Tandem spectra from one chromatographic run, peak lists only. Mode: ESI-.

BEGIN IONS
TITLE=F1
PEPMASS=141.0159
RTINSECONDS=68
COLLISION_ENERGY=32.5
59.0124 100
END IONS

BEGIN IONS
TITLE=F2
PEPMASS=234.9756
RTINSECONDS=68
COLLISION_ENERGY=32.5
59.0124 100
102.9317 2
127.9947 2
148.9377 2
207.9523 5
215.2665 2
END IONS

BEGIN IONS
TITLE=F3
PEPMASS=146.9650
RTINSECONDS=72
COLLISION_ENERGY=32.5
61.9869 100
END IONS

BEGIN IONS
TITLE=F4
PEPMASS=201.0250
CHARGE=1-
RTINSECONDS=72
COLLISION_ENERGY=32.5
59.0124 100
99.9243 7
157.0349 8
201.0244 14
END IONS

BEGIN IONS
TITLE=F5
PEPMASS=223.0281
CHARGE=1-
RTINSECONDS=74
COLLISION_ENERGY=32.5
50.9430 3
59.0123 3
74.9895 4
181.0824 3
223.0278 100
END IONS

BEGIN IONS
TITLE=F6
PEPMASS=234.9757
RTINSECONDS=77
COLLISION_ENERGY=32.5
59.0124 100
131.9717 2
148.9382 2
175.9615 2
207.9519 8
END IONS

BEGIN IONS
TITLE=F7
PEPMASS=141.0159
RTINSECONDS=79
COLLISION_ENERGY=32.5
59.0124 100
END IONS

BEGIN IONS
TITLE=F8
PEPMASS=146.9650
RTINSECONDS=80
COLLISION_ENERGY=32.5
61.9869 100
END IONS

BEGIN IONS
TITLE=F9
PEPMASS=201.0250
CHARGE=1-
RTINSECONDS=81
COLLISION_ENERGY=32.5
59.0124 100
99.9244 10
157.0346 8
201.0247 14
END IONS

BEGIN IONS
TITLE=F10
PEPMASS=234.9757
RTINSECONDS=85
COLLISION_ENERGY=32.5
55.0522 2
57.0841 1
59.0124 100
89.9246 1
131.9721 2
144.0235 2
148.9381 3
182.1689 2
190.9865 2
207.9521 7
END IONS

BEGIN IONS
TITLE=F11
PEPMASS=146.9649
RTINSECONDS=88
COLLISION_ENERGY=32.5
61.9869 100
END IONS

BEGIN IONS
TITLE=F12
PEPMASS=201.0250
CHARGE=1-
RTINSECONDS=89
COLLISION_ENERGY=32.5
59.0124 100
64.9295 2
99.9245 10
103.0684 2
157.0348 11
159.0149 3
167.7943 3
201.0244 23
END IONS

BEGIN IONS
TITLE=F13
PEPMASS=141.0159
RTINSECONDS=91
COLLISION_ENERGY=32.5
59.0124 100
END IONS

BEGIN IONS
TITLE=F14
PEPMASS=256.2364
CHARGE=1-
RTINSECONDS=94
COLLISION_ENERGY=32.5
86.9704 5
92.0998 6
121.0107 6
233.1493 5
256.2365 100
END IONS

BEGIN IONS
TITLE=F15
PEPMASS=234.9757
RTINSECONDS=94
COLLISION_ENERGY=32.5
52.0261 2
59.0124 100
68.0650 2
90.9817 2
92.9871 2
131.9719 3
148.9382 4
207.9516 9
225.9249 2
END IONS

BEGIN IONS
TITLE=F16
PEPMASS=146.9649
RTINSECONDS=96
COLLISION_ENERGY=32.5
61.9869 100
END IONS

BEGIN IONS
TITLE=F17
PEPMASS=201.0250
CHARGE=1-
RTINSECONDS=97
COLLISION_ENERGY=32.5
59.0124 100
63.9683 2
68.9121 2
87.0072 3
92.0990 4
99.9246 12
157.0347 8
159.9529 3
201.0248 15
END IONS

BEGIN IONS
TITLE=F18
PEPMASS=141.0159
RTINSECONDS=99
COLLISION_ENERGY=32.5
59.0124 100
END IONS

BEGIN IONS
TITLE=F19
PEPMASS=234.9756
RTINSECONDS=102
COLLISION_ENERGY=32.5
59.0124 100
115.9951 2
126.9924 2
131.9720 3
148.9383 3
174.0278 2
179.7824 3
207.9523 7
END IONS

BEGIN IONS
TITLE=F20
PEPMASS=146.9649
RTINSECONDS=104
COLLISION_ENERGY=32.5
61.9869 100
END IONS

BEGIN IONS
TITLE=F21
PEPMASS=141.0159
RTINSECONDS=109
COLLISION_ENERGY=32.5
59.0124 100
END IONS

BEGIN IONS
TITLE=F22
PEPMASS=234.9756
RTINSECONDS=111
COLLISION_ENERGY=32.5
59.0124 100
102.9324 3
207.9510 5
234.9757 3
END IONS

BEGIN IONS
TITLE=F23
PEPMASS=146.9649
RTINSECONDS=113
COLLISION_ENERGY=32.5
61.9869 100
END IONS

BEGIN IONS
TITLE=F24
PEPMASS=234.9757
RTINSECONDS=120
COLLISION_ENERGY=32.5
59.0124 100
62.0389 2
92.1021 4
206.9316 3
207.9514 5
END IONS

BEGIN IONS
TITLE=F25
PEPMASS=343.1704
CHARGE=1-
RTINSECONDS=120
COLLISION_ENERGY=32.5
78.9822 14
106.0408 75
116.8794 14
119.0491 100
183.0810 27
211.1125 86
223.1121 37
343.1714 72
END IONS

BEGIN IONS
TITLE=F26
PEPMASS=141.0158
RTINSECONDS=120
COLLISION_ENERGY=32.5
59.0124 100
END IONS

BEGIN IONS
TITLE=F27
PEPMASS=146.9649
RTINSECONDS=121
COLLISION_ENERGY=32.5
61.9869 100
END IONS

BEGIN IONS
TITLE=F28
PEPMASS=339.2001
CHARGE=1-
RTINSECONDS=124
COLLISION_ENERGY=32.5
73.0758 2
96.0502 2
183.0108 10
304.8860 2
339.2002 100
END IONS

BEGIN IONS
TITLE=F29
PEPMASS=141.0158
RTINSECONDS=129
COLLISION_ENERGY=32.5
59.0124 100
END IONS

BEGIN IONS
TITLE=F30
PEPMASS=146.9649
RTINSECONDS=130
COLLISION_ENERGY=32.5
61.9869 100
END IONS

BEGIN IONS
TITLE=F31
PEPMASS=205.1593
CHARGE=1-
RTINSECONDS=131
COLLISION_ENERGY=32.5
53.9266 2
117.8412 2
146.0706 2
205.1592 100
END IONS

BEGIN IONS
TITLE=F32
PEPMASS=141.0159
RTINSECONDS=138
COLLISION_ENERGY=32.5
59.0124 100
END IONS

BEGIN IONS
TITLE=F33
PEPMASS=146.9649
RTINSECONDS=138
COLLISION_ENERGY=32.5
61.9869 100
END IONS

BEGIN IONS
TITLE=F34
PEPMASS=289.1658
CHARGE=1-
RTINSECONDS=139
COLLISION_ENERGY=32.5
72.8870 4
74.8853 5
85.1008 6
126.0132 5
152.0276 6
153.1272 35
197.1176 55
215.1286 100
277.7398 6
282.8560 7
289.1649 9
END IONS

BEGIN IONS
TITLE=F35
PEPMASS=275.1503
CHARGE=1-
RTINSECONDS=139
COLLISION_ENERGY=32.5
56.9807 6
92.1009 8
139.1116 55
156.0195 10
183.1019 39
201.1126 100
236.2665 8
275.1494 9
END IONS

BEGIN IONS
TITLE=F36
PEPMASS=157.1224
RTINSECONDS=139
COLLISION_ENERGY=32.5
57.9224 2
59.0123 7
92.1002 2
97.0646 2
98.9379 7
111.0800 2
113.0593 2
113.0958 7
113.9249 21
139.0756 5
151.1347 2
157.1224 100
END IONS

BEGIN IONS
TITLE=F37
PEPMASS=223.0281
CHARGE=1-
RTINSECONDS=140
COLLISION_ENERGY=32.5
53.3069 2
61.3698 2
74.9893 6
87.8204 2
111.1982 2
203.5927 2
223.0281 100
END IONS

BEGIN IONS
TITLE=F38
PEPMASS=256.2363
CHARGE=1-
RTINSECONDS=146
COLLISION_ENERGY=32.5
51.0343 3
84.9015 4
87.0504 4
92.0976 4
92.1027 6
195.9082 4
242.2095 4
256.2363 100
END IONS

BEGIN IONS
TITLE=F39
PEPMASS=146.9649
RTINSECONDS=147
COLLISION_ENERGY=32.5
61.9869 100
END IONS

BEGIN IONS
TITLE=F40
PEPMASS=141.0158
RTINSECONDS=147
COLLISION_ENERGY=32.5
59.0124 100
92.1000 2
END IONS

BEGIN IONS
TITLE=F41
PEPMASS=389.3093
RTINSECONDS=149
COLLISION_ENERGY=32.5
59.0124 100
END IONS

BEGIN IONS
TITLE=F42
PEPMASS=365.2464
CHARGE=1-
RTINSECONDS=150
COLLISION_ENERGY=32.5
59.0124 99
66.9398 42
69.0148 52
92.1014 100
119.9775 43
161.9155 47
167.8630 46
END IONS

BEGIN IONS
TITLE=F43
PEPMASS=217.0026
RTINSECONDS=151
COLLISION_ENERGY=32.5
59.0124 100
61.9869 6
132.9814 3
174.9919 37
217.0025 20
END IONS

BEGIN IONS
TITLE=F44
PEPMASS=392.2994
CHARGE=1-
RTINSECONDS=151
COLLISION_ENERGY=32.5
59.0124 100
60.0158 17
61.0166 28
61.9868 43
73.0839 9
90.0361 8
92.0998 36
153.0007 8
345.4145 9
END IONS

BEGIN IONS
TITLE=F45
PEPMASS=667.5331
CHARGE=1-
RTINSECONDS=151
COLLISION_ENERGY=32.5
50.0690 2
62.9111 2
92.0999 5
95.0817 2
157.8952 2
171.2146 2
185.0640 2
255.2330 100
256.2377 2
258.1984 2
395.2921 2
463.0030 2
END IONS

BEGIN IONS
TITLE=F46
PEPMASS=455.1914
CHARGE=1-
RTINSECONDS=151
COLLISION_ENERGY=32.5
59.0124 11
92.0984 14
92.1031 14
99.9246 60
115.9197 29
126.9286 22
321.8080 14
338.8182 16
455.1918 100
END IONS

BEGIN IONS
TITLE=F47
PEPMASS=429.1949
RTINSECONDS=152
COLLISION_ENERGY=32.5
59.0122 7
74.9894 8
91.0207 44
100.9323 36
115.9194 100
116.9270 9
172.9546 7
326.9836 5
375.7087 6
413.0754 8
END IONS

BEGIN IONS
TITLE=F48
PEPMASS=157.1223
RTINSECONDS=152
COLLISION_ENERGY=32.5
56.9583 2
59.0124 13
85.0644 3
92.1026 4
97.0641 4
98.9377 27
111.0799 3
113.0596 19
113.0960 8
113.9249 86
114.9327 6
139.0755 5
157.1224 100
END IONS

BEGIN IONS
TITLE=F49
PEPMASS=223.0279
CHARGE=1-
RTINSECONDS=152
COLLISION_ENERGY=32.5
59.0124 3
74.9894 3
98.9385 1
141.0155 2
149.0081 1
185.0244 1
206.9975 2
223.0281 100
END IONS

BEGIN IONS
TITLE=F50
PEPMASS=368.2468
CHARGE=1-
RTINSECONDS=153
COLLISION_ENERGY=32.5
53.0150 69
59.3864 76
64.2353 97
80.6663 76
89.5174 82
91.4945 69
92.1001 97
94.7259 89
96.7684 81
97.7049 92
118.4704 86
175.2229 86
179.7140 81
210.7458 100
END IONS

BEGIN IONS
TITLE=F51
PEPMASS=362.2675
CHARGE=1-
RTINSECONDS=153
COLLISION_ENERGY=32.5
53.4906 13
61.1103 15
92.1022 27
102.7104 15
207.3324 17
255.2319 100
281.5384 20
END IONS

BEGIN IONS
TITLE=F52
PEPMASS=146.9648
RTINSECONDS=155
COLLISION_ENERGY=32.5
61.9869 100
END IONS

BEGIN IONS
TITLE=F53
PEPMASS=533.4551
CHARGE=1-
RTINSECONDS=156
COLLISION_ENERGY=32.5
59.0124 8
88.8720 5
180.7786 6
255.2324 100
469.8516 6
533.4574 12
END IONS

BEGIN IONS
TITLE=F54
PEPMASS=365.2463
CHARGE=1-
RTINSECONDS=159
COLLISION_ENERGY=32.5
55.9257 68
59.0122 100
69.9706 83
162.1688 85
190.0165 69
230.1797 68
END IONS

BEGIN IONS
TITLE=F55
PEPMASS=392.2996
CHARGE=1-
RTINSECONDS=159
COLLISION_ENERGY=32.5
59.0124 100
60.0157 22
61.0165 16
61.9313 12
61.9869 45
155.0279 15
191.9339 14
END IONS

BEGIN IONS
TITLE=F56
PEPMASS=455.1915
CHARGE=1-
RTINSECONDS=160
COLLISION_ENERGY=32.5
79.9764 12
99.9244 51
100.9320 21
115.9197 30
126.9287 28
288.9810 15
455.1932 100
END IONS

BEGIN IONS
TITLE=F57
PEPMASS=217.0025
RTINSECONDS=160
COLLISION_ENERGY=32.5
53.0324 3
59.0124 100
61.9869 10
77.9256 3
118.9463 3
132.9803 4
170.8863 7
174.9920 38
180.0311 3
217.0028 22
END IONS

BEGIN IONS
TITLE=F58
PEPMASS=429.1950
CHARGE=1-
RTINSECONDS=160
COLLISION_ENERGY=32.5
59.0124 6
91.0208 20
100.9325 37
115.9195 100
116.9271 17
172.9541 10
285.8218 6
351.0649 6
END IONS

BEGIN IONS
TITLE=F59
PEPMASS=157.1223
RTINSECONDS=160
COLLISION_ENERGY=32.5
51.0800 1
59.0123 8
71.0921 2
97.9299 2
98.9378 21
111.0804 2
113.0595 6
113.0960 9
113.9249 65
114.9324 4
139.0752 3
157.1224 100
END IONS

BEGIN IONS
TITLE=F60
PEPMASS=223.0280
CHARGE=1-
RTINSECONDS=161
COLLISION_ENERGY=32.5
51.0157 2
61.9869 3
89.1182 3
111.8488 4
149.0084 4
223.0283 100
END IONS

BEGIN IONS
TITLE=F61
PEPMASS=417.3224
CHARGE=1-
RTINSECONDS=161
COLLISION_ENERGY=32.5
59.0124 100
92.0997 2
END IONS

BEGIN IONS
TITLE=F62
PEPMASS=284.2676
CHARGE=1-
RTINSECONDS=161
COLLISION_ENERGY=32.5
149.1188 7
167.0379 7
179.0270 7
227.8435 8
276.7534 7
284.2675 100
END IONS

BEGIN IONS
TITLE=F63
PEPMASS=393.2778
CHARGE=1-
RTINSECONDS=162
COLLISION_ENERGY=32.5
72.9098 29
92.1009 100
109.8480 27
143.1129 31
END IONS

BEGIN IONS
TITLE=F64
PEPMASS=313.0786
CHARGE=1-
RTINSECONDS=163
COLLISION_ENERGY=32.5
50.0484 2
74.9892 19
91.0207 100
92.0974 3
92.1020 4
92.9999 7
113.0957 3
218.8465 4
246.7943 3
284.2545 3
297.7524 3
END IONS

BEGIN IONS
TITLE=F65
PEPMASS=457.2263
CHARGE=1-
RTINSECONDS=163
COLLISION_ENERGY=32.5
59.0123 7
92.0985 7
95.0346 5
100.9324 32
103.8868 5
115.9194 100
116.9273 14
172.9540 10
450.1462 5
END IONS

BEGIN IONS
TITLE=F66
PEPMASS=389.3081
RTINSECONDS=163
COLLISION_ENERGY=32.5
59.0124 100
267.2839 1
END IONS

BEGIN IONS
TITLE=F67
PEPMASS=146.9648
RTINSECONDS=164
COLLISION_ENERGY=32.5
61.9869 100
92.1014 1
146.9648 1
END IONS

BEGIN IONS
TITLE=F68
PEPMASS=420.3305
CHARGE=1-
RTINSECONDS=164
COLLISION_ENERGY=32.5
59.0124 100
60.0157 26
61.0166 26
61.9869 34
64.9821 5
80.0249 5
92.1012 21
257.1627 6
354.9969 6
END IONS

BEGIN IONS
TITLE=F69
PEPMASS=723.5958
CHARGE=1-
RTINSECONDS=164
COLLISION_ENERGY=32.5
70.0768 3
83.0363 3
92.0987 10
92.1040 4
283.2644 100
283.2896 2
284.2693 7
544.7369 3
END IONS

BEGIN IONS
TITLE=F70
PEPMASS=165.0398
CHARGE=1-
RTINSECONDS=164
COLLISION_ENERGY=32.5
74.9893 7
79.9559 3
96.9681 3
121.0281 4
149.0085 100
165.0400 19
END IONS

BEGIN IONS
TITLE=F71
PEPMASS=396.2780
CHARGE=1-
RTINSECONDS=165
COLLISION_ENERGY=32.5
58.0706 69
59.0121 78
122.9794 100
139.9639 77
154.1724 70
233.0248 74
END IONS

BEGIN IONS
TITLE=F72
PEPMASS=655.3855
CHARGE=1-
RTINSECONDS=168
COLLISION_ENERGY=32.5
53.9921 5
59.0124 100
69.9397 4
413.0516 6
480.7298 6
586.6072 7
592.8679 7
END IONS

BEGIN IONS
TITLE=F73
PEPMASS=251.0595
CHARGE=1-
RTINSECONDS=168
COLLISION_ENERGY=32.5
51.8397 2
62.2035 3
65.2766 3
74.7897 3
75.3620 3
77.6395 3
81.0279 4
93.4071 3
94.7598 3
115.7218 4
233.9131 4
251.0597 100
END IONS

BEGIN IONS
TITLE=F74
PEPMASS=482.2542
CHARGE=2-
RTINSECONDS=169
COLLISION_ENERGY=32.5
68.7092 29
78.9577 76
83.3867 31
88.9724 34
95.5673 36
96.9683 65
122.6286 38
150.9703 37
152.2245 31
175.5025 36
224.0875 38
241.0121 49
243.5307 36
283.2636 100
303.2328 54
310.3019 39
314.7470 38
END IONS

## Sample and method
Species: Homo sapiens
Instrument: Thermo Q Exactive Orbitrap
Extract: methanol
Method: negative ion mode, C18 reversed phase
Material: melanoma cells
Strain: A375
Sample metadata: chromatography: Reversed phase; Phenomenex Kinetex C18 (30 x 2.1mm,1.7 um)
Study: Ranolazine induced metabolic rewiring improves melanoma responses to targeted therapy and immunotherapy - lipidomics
